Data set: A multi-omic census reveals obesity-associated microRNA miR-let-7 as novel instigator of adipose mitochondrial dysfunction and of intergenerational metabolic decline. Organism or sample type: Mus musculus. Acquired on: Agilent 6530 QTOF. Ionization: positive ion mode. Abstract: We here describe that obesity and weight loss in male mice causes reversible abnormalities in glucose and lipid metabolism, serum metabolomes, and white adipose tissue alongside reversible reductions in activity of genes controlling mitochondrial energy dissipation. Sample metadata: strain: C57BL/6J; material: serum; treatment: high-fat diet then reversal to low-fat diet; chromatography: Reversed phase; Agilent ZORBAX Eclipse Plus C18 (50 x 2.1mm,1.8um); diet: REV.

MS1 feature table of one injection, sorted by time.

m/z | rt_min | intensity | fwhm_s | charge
241.025 | 2.39 | 6.8e2 | 4 | -
145.047 | 2.39 | 1.8e3 | 9 | -
159.965 | 2.39 | 8.9e2 | 2 | -
149.019 | 2.40 | 2.0e3 | 3 | -
188.049 | 2.40 | 1.7e3 | 3 | -
233.061 | 2.40 | 1.5e3 | 3 | -
216.044 | 2.40 | 1.5e3 | 3 | -
175.019 | 2.40 | 1.2e3 | 3 | -
291.068 | 2.40 | 1.1e3 | 3 | -
154.996 | 2.40 | 9.0e2 | 3 | -
137.052 | 2.40 | 8.9e2 | 3 | -
200.001 | 2.40 | 6.8e2 | 3 | -
224.998 | 2.40 | 1.1e3 | 4 | -
144.064 | 2.40 | 1.1e3 | 4 | -
143.957 | 2.40 | 6.9e2 | 2 | -
203.055 | 2.41 | 2.0e3 | 3 | -
419.312 | 2.41 | 1.1e3 | 7 | -
109.074 | 2.42 | 1.0e3 | 5 | -
109.078 | 2.42 | 7.1e2 | 7 | -
223.990 | 2.43 | 1.4e3 | 8 | -
90.009 | 2.43 | 1.0e3 | 2 | -
224.127 | 2.44 | 1.0e3 | 9 | -
207.983 | 2.44 | 8.9e2 | 2 | -
181.987 | 2.44 | 7.7e2 | 4 | -
160.077 | 2.44 | 2.1e3 | 2 | -
349.110 | 2.44 | 1.1e3 | 2 | -
60.046 | 2.45 | 7.0e2 | 17 | -
156.044 | 2.45 | 1.9e3 | 8 | -
943.991 | 2.46 | 2.4e3 | 25 | -
128.069 | 2.46 | 8.0e2 | 10 | -
123.055 | 2.46 | 7.3e2 | 10 | -
152.028 | 2.46 | 8.6e2 | 7 | -
149.988 | 2.46 | 7.5e2 | 8 | -
194.118 | 2.47 | 1.1e3 | 18 | -
82.023 | 2.47 | 6.7e2 | 3 | -
159.006 | 2.47 | 1.4e3 | 2 | -
207.986 | 2.47 | 9.5e2 | 9 | -
181.984 | 2.47 | 7.2e2 | 2 | -
141.069 | 2.47 | 6.9e2 | 2 | -
223.993 | 2.48 | 1.1e3 | 4 | -
61.037 | 2.48 | 8.8e2 | 8 | -
241.153 | 2.48 | 8.2e2 | 5 | -
159.966 | 2.48 | 7.7e2 | 6 | -
259.127 | 2.49 | 2.3e3 | 3 | -
263.076 | 2.49 | 1.3e3 | 5 | -
144.035 | 2.49 | 1.0e3 | 5 | -
146.073 | 2.49 | 8.9e2 | 6 | -
98.078 | 2.49 | 7.1e2 | 3 | -
130.043 | 2.49 | 9.5e2 | 3 | -
234.949 | 2.49 | 7.9e2 | 7 | -
180.990 | 2.50 | 9.2e2 | 12 | -
316.000 | 2.50 | 2.6e3 | 3 | -
178.121 | 2.50 | 1.1e3 | 5 | -
145.049 | 2.51 | 1.9e3 | 22 | -
223.989 | 2.51 | 1.5e3 | 4 | -
924.021 | 2.51 | 1.4e3 | 6 | -
203.052 | 2.51 | 1.5e3 | 6 | -
257.969 | 2.51 | 8.5e2 | 5 | -
110.010 | 2.52 | 1.4e3 | 26 | -
68.994 | 2.52 | 8.9e2 | 6 | -
131.071 | 2.52 | 1.0e3 | 3 | -
96.962 | 2.52 | 9.2e2 | 10 | -
132.003 | 2.52 | 8.3e2 | 3 | -
469.105 | 2.52 | 8.2e2 | 3 | -
258.095 | 2.54 | 3.9e3 | 4 | -
103.039 | 2.54 | 3.3e3 | 4 | -
144.065 | 2.54 | 3.2e3 | 3 | -
209.040 | 2.54 | 1.9e3 | 3 | -
389.133 | 2.54 | 1.4e3 | 3 | -
119.071 | 2.55 | 3.7e3 | 3 | -
147.069 | 2.55 | 3.0e3 | 3 | -
203.038 | 2.55 | 1.5e3 | 2 | -
116.976 | 2.55 | 1.4e3 | 34 | -
146.077 | 2.55 | 6.7e2 | 3 | -
87.045 | 2.55 | 1.5e3 | 4 | -
249.031 | 2.55 | 9.6e2 | 2 | -
218.994 | 2.56 | 1.4e3 | 3 | -
235.047 | 2.56 | 2.3e3 | 4 | -
130.044 | 2.56 | 9.7e2 | 2 | -
95.026 | 2.56 | 9.5e2 | 3 | -
205.017 | 2.56 | 7.4e2 | 2 | -
133.088 | 2.57 | 2.7e3 | 3 | -
45.034 | 2.57 | 1.5e3 | 3 | -
196.153 | 2.57 | 9.0e2 | 2 | -
367.148 | 2.57 | 8.8e2 | 3 | -
290.158 | 2.57 | 7.6e2 | 3 | -
236.942 | 2.57 | 7.4e2 | 3 | -
147.109 | 2.58 | 6.8e2 | 6 | -
178.125 | 2.58 | 1.2e3 | 6 | -
130.966 | 2.60 | 9.9e2 | 13 | -
180.989 | 2.60 | 8.6e2 | 2 | -
174.956 | 2.60 | 8.7e2 | 12 | -
169.048 | 2.61 | 1.4e3 | 3 | -
154.966 | 2.62 | 1.3e3 | 3 | -
182.098 | 2.62 | 9.0e2 | 3 | -
249.143 | 2.62 | 1.1e3 | 4 | -
183.988 | 2.62 | 1.0e3 | 11 | -
178.121 | 2.63 | 1.0e3 | 3 | -
147.075 | 2.63 | 1.0e3 | 5 | -
195.991 | 2.63 | 9.9e2 | 3 | -
103.038 | 2.63 | 9.7e2 | 4 | -
124.087 | 2.63 | 9.5e2 | 6 | -
61.039 | 2.63 | 8.4e2 | 5 | -
116.070 | 2.63 | 8.1e2 | 5 | -
203.052 | 2.63 | 1.4e3 | 7 | -
136.050 | 2.64 | 1.6e3 | 2 | -
130.968 | 2.64 | 1.1e3 | 6 | -
154.969 | 2.65 | 1.3e3 | 21 | -
149.986 | 2.65 | 8.8e2 | 10 | -
90.008 | 2.65 | 7.4e2 | 4 | -
156.043 | 2.65 | 1.7e3 | 5 | -
419.315 | 2.65 | 1.0e3 | 10 | -
209.095 | 2.65 | 6.9e2 | 3 | -
140.068 | 2.66 | 3.1e3 | 5 | -
130.044 | 2.66 | 9.3e2 | 5 | -
113.964 | 2.66 | 7.6e2 | 5 | -
257.965 | 2.66 | 7.3e2 | 4 | -
223.991 | 2.66 | 1.2e3 | 9 | -
136.055 | 2.67 | 1.2e3 | 2 | -
151.035 | 2.67 | 1.1e3 | 38 | -
140.969 | 2.67 | 9.4e2 | 4 | -
174.959 | 2.67 | 8.0e2 | 3 | -
156.970 | 2.67 | 7.0e2 | 3 | -
81.938 | 2.67 | 1.4e3 | 42 | -
207.985 | 2.67 | 1.0e3 | 9 | -
224.127 | 2.68 | 1.0e3 | 6 | -
72.937 | 2.68 | 7.2e2 | 3 | -
159.966 | 2.68 | 9.5e2 | 18 | -
156.050 | 2.70 | 8.8e2 | 2 | -
257.970 | 2.70 | 8.0e2 | 4 | -
327.190 | 2.70 | 1.8e3 | 2 | -
327.194 | 2.71 | 1.8e3 | 5 | -
142.060 | 2.71 | 1.2e3 | 6 | -
201.003 | 2.71 | 1.1e3 | 3 | -
199.085 | 2.71 | 8.1e2 | 4 | -
84.081 | 2.72 | 4.0e3 | 4 | -
43.055 | 2.72 | 3.5e3 | 5 | -
159.067 | 2.72 | 1.7e3 | 5 | -
277.026 | 2.72 | 1.3e3 | 5 | -
418.118 | 2.72 | 9.2e2 | 3 | -
103.041 | 2.72 | 9.0e2 | 6 | -
117.058 | 2.72 | 8.4e2 | 4 | -
133.099 | 2.72 | 8.0e2 | 6 | -
290.161 | 2.72 | 2.9e3 | 7 | -
42.034 | 2.72 | 2.5e3 | 6 | -
221.092 | 2.72 | 1.7e3 | 5 | -
61.065 | 2.72 | 1.6e3 | 5 | -
133.056 | 2.72 | 1.2e3 | 3 | -
201.006 | 2.72 | 8.7e2 | 5 | -
186.078 | 2.72 | 7.3e2 | 7 | -
115.061 | 2.73 | 1.3e3 | 4 | -
148.079 | 2.73 | 8.0e2 | 3 | -
119.088 | 2.73 | 7.3e2 | 7 | -
193.097 | 2.74 | 1.1e3 | 4 | -
167.013 | 2.74 | 1.7e3 | 40 | -
145.049 | 2.74 | 1.6e3 | 9 | -
151.095 | 2.74 | 1.4e3 | 9 | -
195.994 | 2.74 | 1.1e3 | 21 | -
60.046 | 2.74 | 1.0e3 | 20 | -
419.311 | 2.74 | 1.0e3 | 4 | -
102.090 | 2.74 | 7.7e2 | 5 | -
86.096 | 2.74 | 7.7e2 | 5 | -
291.161 | 2.75 | 8.4e2 | 5 | -
417.118 | 2.76 | 3.6e3 | 9 | 1
133.061 | 2.76 | 1.1e3 | 4 | -
351.181 | 2.76 | 1.0e3 | 5 | -
140.962 | 2.76 | 8.5e2 | 13 | -
98.984 | 2.76 | 1.8e3 | 40 | -
101.077 | 2.77 | 9.8e2 | 2 | -
159.069 | 2.77 | 7.1e2 | 2 | -
184.986 | 2.79 | 1.1e3 | 22 | -
230.100 | 2.79 | 1.0e3 | 3 | -
123.059 | 2.79 | 8.2e2 | 5 | -
154.973 | 2.80 | 1.2e3 | 3 | -
146.073 | 2.80 | 8.3e2 | 8 | -
110.011 | 2.81 | 1.3e3 | 19 | -
174.953 | 2.81 | 9.4e2 | 7 | -
245.150 | 2.82 | 7.0e2 | 2 | -
156.045 | 2.82 | 1.1e3 | 4 | -
144.061 | 2.83 | 8.9e2 | 6 | -
102.092 | 2.83 | 8.4e2 | 5 | -
163.082 | 2.83 | 7.1e2 | 3 | -
186.076 | 2.83 | 7.1e2 | 3 | -
148.097 | 2.83 | 1.3e3 | 5 | -
142.054 | 2.83 | 9.1e2 | 4 | -
116.072 | 2.83 | 6.8e2 | 7 | -
61.039 | 2.84 | 7.2e2 | 2 | -
102.088 | 2.84 | 6.7e2 | 5 | -
68.993 | 2.84 | 9.1e2 | 7 | -
257.970 | 2.84 | 8.3e2 | 7 | -
419.317 | 2.84 | 7.4e2 | 10 | -
207.986 | 2.85 | 1.1e3 | 16 | -
181.988 | 2.85 | 9.8e2 | 4 | -
149.986 | 2.85 | 8.2e2 | 14 | -
234.953 | 2.85 | 8.0e2 | 3 | -
236.939 | 2.86 | 7.2e2 | 6 | -
159.969 | 2.86 | 9.2e2 | 7 | -
151.037 | 2.87 | 9.0e2 | 4 | -
142.961 | 2.87 | 1.4e3 | 18 | -
156.042 | 2.87 | 1.2e3 | 2 | -
